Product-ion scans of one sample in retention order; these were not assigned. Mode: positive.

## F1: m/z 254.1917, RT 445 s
strong (>30%): 254.1896
medium (5-30%): 177.1184 80.9520 172.0969 147.9133 237.2251 196.1234 208.0084 149.1320 107.9622 239.8811

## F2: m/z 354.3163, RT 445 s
strong (>30%): 331.3019 115.1148 201.9657 213.1521 169.0810 313.2940 315.2853 251.9927 332.3014 318.9779 354.3207 128.1067 262.0447 101.0790 349.3075 321.3008 283.2636 338.3408

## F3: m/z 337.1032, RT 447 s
strong (>30%): 337.1079
medium (5-30%): 147.0152 177.1289 301.8238 267.1054 121.1013 320.0582 335.2215 311.1301 320.2965 335.1559 321.3078 318.8926 292.9615

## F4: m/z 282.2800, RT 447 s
strong (>30%): 265.2598 163.0758 171.1320 213.1202 180.9114 170.1503 228.2390 144.9279 247.2407 127.0782 241.2749 245.2220 263.1239 153.1993 177.1554
medium (5-30%): 193.1998

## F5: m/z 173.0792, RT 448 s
strong (>30%): 173.0777 142.0607 153.9408 153.9803 148.9742

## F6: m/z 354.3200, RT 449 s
strong (>30%): 331.3079 335.0905 203.1795 125.1381 213.1434 83.0348 240.7348 338.8604 331.2127 123.1137 350.3188 242.1435 107.9664 314.2977 119.0817 171.1190 313.3046 156.0571

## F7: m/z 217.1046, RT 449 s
strong (>30%): 217.1040 177.1316
medium (5-30%): 80.9466 175.1080
weak (<5%): 175.7821

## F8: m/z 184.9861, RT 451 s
strong (>30%): 132.9659 116.9759 150.9878 114.9570 179.9795 141.0058 182.9762 163.9605
medium (5-30%): 168.9311 88.9782

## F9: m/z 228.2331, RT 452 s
strong (>30%): 158.9639 228.2344 126.0717 108.0387 124.0353

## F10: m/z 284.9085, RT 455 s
strong (>30%): 283.2658 192.8712 120.0775 260.8811 216.9247 250.9021 194.9947
medium (5-30%): 80.9449

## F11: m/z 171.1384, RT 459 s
strong (>30%): 111.0433 153.9434 140.9776 152.9386 158.9589
medium (5-30%): 135.9342

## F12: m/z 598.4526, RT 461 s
strong (>30%): 598.4512 205.1056 261.1093
medium (5-30%): 133.0844 513.8601 252.8742 437.0802 133.1005 268.1171 229.0057 400.2270 161.0815 239.1152 510.6878 368.0262 582.4587 542.8756 579.6743

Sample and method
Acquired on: maXis
Run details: method: C18 positive ESI, maXis Q-TOF; run type: blank
Title: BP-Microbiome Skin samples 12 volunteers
